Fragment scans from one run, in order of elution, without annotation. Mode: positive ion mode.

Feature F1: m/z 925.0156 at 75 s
922.010:100 923.010:43 789.987:4 677.979:4

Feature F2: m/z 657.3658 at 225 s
657.365:100

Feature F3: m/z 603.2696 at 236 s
415.164:100 245.070:49 263.081:47 227.059:43 416.168:25 264.086:11 281.086:5

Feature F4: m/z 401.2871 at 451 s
401.287:100 296.295:61 297.299:16

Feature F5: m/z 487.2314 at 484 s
487.232:100 142.938:12 419.176:9 367.282:6 407.274:5 485.291:4 365.145:4 401.165:4 383.155:3 437.188:3

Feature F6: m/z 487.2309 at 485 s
487.231:100 142.939:22 367.281:11 407.273:5 419.175:5 368.283:3 383.279:3 401.164:3 437.186:2 420.184:2 383.162:2 363.247:2

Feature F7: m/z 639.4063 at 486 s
639.407:100 371.162:3

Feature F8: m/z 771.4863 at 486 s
771.484:100

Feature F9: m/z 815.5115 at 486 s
815.511:100 487.230:9 488.234:3

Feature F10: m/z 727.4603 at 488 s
727.458:100

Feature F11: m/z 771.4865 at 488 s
771.485:100

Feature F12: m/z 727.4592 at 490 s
727.459:100 247.212:1 293.243:1

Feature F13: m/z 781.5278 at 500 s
781.527:100

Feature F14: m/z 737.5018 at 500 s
737.502:100 371.157:2

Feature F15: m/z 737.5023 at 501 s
737.500:100 737.391:2

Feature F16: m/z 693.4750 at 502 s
693.476:100

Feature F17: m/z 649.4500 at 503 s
649.450:100 305.247:1

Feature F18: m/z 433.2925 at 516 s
433.292:100 355.282:18 356.284:6 293.135:5

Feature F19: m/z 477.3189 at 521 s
477.318:100 399.307:26 475.808:11 475.301:11 400.310:5 282.277:3

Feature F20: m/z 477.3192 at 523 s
477.318:100 399.309:20 475.307:12 475.809:9 400.308:4

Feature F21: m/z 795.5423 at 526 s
795.543:100

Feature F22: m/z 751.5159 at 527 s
751.516:100 750.566:4

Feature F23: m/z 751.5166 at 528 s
751.516:100 750.553:4 751.664:2

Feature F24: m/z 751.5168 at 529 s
751.516:100 750.567:4

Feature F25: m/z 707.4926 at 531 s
707.492:100

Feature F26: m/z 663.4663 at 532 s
663.465:100 661.414:2

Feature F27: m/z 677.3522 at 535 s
677.351:100 133.085:6 557.402:5

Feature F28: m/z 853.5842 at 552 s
853.584:100 807.989:3

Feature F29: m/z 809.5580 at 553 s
809.560:100 184.073:2

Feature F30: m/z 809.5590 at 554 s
809.558:100 184.073:2

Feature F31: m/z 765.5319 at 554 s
765.533:100

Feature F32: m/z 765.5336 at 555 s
765.534:100 763.490:1

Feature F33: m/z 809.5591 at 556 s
809.559:100 184.072:5

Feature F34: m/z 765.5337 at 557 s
765.533:100

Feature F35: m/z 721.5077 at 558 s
721.506:100

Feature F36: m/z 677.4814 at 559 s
677.482:100 675.379:1

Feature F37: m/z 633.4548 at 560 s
633.454:100 133.085:1

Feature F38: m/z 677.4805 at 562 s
677.480:100 675.369:2

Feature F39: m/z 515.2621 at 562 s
515.263:100 142.940:9 395.310:7 435.304:4

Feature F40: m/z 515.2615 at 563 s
515.261:100 142.939:9 395.311:7 435.302:4

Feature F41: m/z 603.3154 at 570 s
603.315:100 483.366:7 484.372:2 523.359:2 325.211:2

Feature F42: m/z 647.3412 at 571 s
647.341:100 527.392:3 528.393:2 567.383:2

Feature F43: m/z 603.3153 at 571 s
603.315:100 483.362:4 523.355:3 484.368:2 142.940:2

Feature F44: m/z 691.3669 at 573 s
691.367:100 571.423:5

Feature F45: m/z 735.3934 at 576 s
735.392:100 436.339:24 325.270:11 184.075:6

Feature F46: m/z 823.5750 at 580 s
823.575:100 184.077:4

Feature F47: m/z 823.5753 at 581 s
823.575:100

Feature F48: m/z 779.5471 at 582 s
779.548:100 184.076:4

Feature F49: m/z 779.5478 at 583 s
779.549:100 133.085:2

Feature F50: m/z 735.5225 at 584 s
735.523:100 184.075:3

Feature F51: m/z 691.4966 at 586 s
691.497:100 689.465:2

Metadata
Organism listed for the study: Homo sapiens
Acquired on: maXis
Preparation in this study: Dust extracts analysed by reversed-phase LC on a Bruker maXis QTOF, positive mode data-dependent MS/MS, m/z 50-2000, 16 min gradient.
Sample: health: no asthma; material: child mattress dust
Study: Mattress Dust
